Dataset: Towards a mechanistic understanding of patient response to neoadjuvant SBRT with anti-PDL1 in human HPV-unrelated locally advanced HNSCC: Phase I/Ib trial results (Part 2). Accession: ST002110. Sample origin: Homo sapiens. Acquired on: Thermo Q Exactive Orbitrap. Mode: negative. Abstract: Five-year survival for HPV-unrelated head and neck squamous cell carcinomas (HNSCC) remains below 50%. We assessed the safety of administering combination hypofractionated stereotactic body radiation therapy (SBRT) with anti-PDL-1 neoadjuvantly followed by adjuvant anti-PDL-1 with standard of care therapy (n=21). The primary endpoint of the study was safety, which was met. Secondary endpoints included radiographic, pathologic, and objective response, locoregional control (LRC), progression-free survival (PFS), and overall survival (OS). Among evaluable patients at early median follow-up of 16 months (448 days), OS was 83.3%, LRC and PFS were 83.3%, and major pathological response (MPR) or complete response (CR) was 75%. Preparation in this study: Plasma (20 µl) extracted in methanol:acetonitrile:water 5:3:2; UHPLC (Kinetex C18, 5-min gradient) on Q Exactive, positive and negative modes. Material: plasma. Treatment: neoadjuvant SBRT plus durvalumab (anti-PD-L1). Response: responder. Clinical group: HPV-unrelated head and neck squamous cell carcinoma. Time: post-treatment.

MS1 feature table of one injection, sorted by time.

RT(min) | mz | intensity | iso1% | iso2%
0.96 | 162.967 | 3.6e4 | - | -
0.96 | 188.905 | 3.2e4 | - | -
0.96 | 289.937 | 1.9e4 | - | -
0.96 | 212.932 | 1.7e4 | - | -
0.96 | 143.914 | 1.7e4 | - | -
0.96 | 258.995 | 1.2e4 | - | -
0.96 | 218.959 | 8.6e3 | - | -
0.96 | 240.870 | 7.7e3 | - | -
0.96 | 151.039 | 7.5e3 | - | -
0.97 | 94.979 | 1.9e5 | - | -
0.97 | 130.982 | 1.1e5 | - | -
0.97 | 90.970 | 8.7e4 | - | -
0.97 | 144.998 | 4.6e4 | 14 | -
0.97 | 102.987 | 3.5e4 | - | -
0.97 | 226.965 | 1.9e4 | - | -
0.97 | 156.942 | 1.8e4 | - | -
0.97 | 108.936 | 1.5e4 | - | -
0.97 | 117.003 | 1.4e4 | - | -
0.97 | 184.937 | 1.4e4 | - | -
0.97 | 76.969 | 1.2e4 | - | -
0.97 | 161.011 | 1.2e4 | - | -
0.97 | 198.970 | 1.0e4 | - | -
0.97 | 266.941 | 6.6e3 | - | -
0.97 | 98.965 | 6.2e3 | - | -
0.97 | 110.969 | 5.2e3 | - | -
0.97 | 150.937 | 9.0e3 | - | -
0.97 | 115.006 | 8.6e3 | - | -
0.97 | 264.943 | 7.7e3 | - | -
0.97 | 154.982 | 7.0e3 | - | -
0.99 | 220.929 | 8.5e3 | - | -
1.00 | 160.976 | 2.0e5 | - | -
1.00 | 172.993 | 1.9e5 | 10 | 20
1.00 | 274.972 | 5.8e4 | - | -
1.00 | 208.960 | 2.8e4 | - | -
1.00 | 148.948 | 2.6e4 | - | -
1.00 | 296.953 | 2.1e4 | - | -
1.00 | 246.977 | 1.9e4 | - | -
1.00 | 635.747 | 1.8e4 | - | -
1.00 | 226.830 | 1.7e4 | - | -
1.00 | 131.983 | 1.7e4 | - | -
1.00 | 196.943 | 1.6e4 | - | -
1.00 | 150.946 | 1.5e4 | - | -
1.00 | 248.934 | 1.3e4 | - | -
1.00 | 139.014 | 1.2e4 | - | -
1.00 | 180.965 | 9.8e3 | - | -
1.00 | 268.959 | 9.7e3 | - | -
1.00 | 168.040 | 8.8e3 | - | -
1.00 | 290.944 | 8.6e3 | - | -
1.00 | 161.947 | 8.6e3 | - | -
1.00 | 188.010 | 8.6e3 | - | -
1.00 | 270.975 | 8.1e3 | - | -
1.00 | 168.948 | 7.6e3 | - | -
1.00 | 142.965 | 7.6e3 | - | -
1.00 | 342.960 | 7.3e3 | - | -
1.00 | 157.061 | 6.5e3 | - | -
1.00 | 255.822 | 6.4e3 | - | -
1.00 | 118.965 | 1.8e5 | - | -
1.00 | 159.978 | 4.7e4 | - | -
1.00 | 697.747 | 2.3e4 | - | -
1.00 | 299.802 | 2.0e4 | - | -
1.00 | 228.963 | 1.9e4 | - | -
1.00 | 186.953 | 1.8e4 | - | -
1.00 | 202.949 | 1.8e4 | - | -
1.00 | 260.941 | 1.6e4 | - | -
1.00 | 248.924 | 1.5e4 | - | -
1.00 | 288.988 | 1.2e4 | - | -
1.00 | 168.998 | 1.1e4 | - | -
1.00 | 222.976 | 9.7e3 | - | -
1.00 | 154.946 | 9.3e3 | - | -
1.00 | 270.812 | 8.4e3 | - | -
1.00 | 201.025 | 8.3e3 | - | -
1.00 | 184.976 | 7.3e3 | - | -
1.00 | 183.102 | 6.5e3 | - | -
1.02 | 145.014 | 1.2e4 | - | -
1.02 | 79.016 | 8.1e3 | - | -
1.03 | 650.710 | 3.2e4 | - | -
1.03 | 694.766 | 1.9e4 | - | -
1.03 | 155.960 | 1.1e4 | - | -
1.03 | 184.863 | 1.0e4 | - | -
1.03 | 93.027 | 7.5e3 | - | -
1.03 | 330.958 | 7.4e3 | - | -
1.03 | 295.807 | 3.3e4 | - | -
1.03 | 415.829 | 1.8e4 | - | -
1.03 | 83.000 | 1.3e4 | - | -
1.03 | 730.699 | 1.3e4 | - | -
1.03 | 810.707 | 1.3e4 | - | -
1.03 | 732.690 | 1.2e4 | - | -
1.03 | 149.034 | 1.1e4 | - | -
1.03 | 675.758 | 1.1e4 | - | -
1.03 | 144.019 | 7.9e3 | - | -
1.03 | 734.690 | 7.6e3 | - | -
1.04 | 276.799 | 1.2e5 | - | -
1.04 | 670.721 | 1.0e5 | 12 | 37
1.04 | 826.772 | 2.0e4 | - | -
1.04 | 686.687 | 2.0e4 | - | -
1.04 | 462.842 | 1.7e4 | - | -
1.04 | 314.964 | 1.6e4 | - | -
1.04 | 718.697 | 1.6e4 | - | -
1.04 | 310.775 | 1.4e4 | - | -
1.04 | 554.853 | 1.3e4 | - | -
1.04 | 124.998 | 8.6e3 | - | -
1.04 | 339.906 | 8.2e3 | - | -
1.05 | 458.871 | 1.7e5 | 10 | -
1.05 | 742.720 | 1.3e5 | 16 | -
1.05 | 486.865 | 1.3e5 | 14 | -
1.05 | 634.744 | 1.1e5 | - | -
1.05 | 612.762 | 1.1e5 | 10 | -
1.05 | 696.715 | 1.0e5 | 11 | -
1.05 | 586.783 | 9.1e4 | 15 | -
1.05 | 400.865 | 7.8e4 | 11 | -
1.05 | 502.861 | 6.3e4 | - | -
1.05 | 710.737 | 5.5e4 | - | -
1.05 | 474.865 | 5.1e4 | - | -
1.05 | 648.739 | 4.3e4 | - | -
1.05 | 726.743 | 4.0e4 | 38 | -
1.05 | 740.675 | 3.9e4 | - | -
1.05 | 194.891 | 3.5e4 | - | -
1.05 | 764.702 | 3.3e4 | - | -
1.05 | 456.855 | 3.2e4 | - | -
1.05 | 518.855 | 3.0e4 | - | -
1.05 | 756.736 | 2.9e4 | - | -
1.05 | 358.953 | 2.1e4 | - | -
1.05 | 748.736 | 1.9e4 | - | -
1.05 | 481.886 | 1.7e4 | - | -
1.05 | 338.769 | 1.5e4 | - | -
1.05 | 668.720 | 1.4e4 | - | -
1.05 | 650.737 | 1.3e4 | - | -
1.05 | 636.759 | 1.3e4 | - | -
1.05 | 271.844 | 1.2e4 | - | -
1.05 | 760.692 | 1.1e4 | - | -
1.05 | 761.691 | 1.1e4 | - | -
1.05 | 740.759 | 1.1e4 | - | -
1.05 | 290.935 | 1.1e4 | - | -
1.05 | 346.953 | 1.1e4 | - | -
1.05 | 712.686 | 8.7e3 | - | -
1.05 | 702.758 | 7.9e3 | - | -
1.05 | 778.717 | 7.7e3 | - | -
1.05 | 253.809 | 9.7e4 | - | -
1.05 | 216.900 | 2.8e4 | - | -
1.05 | 758.692 | 1.8e4 | - | -
1.05 | 155.001 | 1.4e4 | - | -
1.05 | 708.750 | 1.2e4 | - | -
1.05 | 126.018 | 1.2e4 | - | -
1.05 | 162.933 | 1.2e4 | - | -
1.05 | 164.038 | 1.2e4 | - | -
1.05 | 169.910 | 1.1e4 | - | -
1.05 | 123.030 | 1.0e4 | - | -
1.05 | 590.754 | 9.9e3 | - | -
1.05 | 189.931 | 9.8e3 | - | -
1.05 | 190.975 | 9.6e3 | - | -
1.05 | 137.023 | 9.0e3 | - | -
1.05 | 842.735 | 8.5e3 | - | -
1.05 | 160.934 | 8.4e3 | - | -
1.05 | 119.060 | 8.1e3 | - | -
1.05 | 159.981 | 7.4e3 | - | -
1.05 | 155.107 | 7.0e3 | - | -
1.05 | 109.014 | 6.8e3 | - | -
1.05 | 136.039 | 6.7e3 | - | -
1.05 | 108.027 | 6.5e3 | - | -
1.06 | 84.008 | 9.4e4 | - | -
1.06 | 142.899 | 5.4e4 | - | -
1.06 | 102.018 | 4.2e4 | - | -
1.06 | 231.937 | 2.0e4 | - | -
1.06 | 69.016 | 1.5e4 | - | -
1.06 | 141.922 | 8.9e3 | - | -
1.06 | 222.976 | 6.1e3 | - | -
1.06 | 126.055 | 5.6e3 | - | -
1.07 | 282.936 | 1.6e4 | - | -
1.07 | 302.952 | 9.6e3 | - | -
1.07 | 160.982 | 7.2e3 | - | -
1.07 | 196.842 | 2.0e5 | - | -
1.07 | 214.948 | 4.7e4 | - | -
1.07 | 276.919 | 2.9e4 | - | -
1.07 | 138.928 | 2.4e4 | - | -
1.07 | 150.030 | 2.4e4 | - | -
1.07 | 318.929 | 2.1e4 | - | -
1.07 | 130.965 | 1.2e4 | - | -
1.07 | 165.836 | 1.0e4 | - | -
1.08 | 190.954 | 8.5e3 | - | -
1.09 | 180.965 | 6.5e3 | - | -
1.09 | 344.906 | 5.7e3 | - | -
1.10 | 159.030 | 9.6e3 | - | -
1.10 | 162.030 | 8.4e3 | - | -
1.11 | 342.959 | 7.0e3 | - | -
1.11 | 133.014 | 6.7e3 | - | -
1.11 | 118.942 | 6.0e3 | - | -
1.11 | 168.998 | 5.9e3 | - | -
1.12 | 136.931 | 8.2e4 | - | -
1.12 | 224.938 | 3.0e4 | - | -
1.12 | 256.959 | 3.0e4 | - | -
1.12 | 138.030 | 2.8e4 | - | -
1.12 | 96.019 | 1.9e4 | - | -
1.12 | 204.966 | 1.6e4 | - | -
1.12 | 150.953 | 1.5e4 | - | -
1.12 | 170.960 | 1.3e4 | - | -
1.12 | 230.982 | 1.1e4 | - | -
1.12 | 264.943 | 1.0e4 | - | -
1.12 | 290.944 | 9.3e3 | - | -
1.12 | 172.976 | 9.1e3 | - | -
1.12 | 120.953 | 9.1e3 | - | -
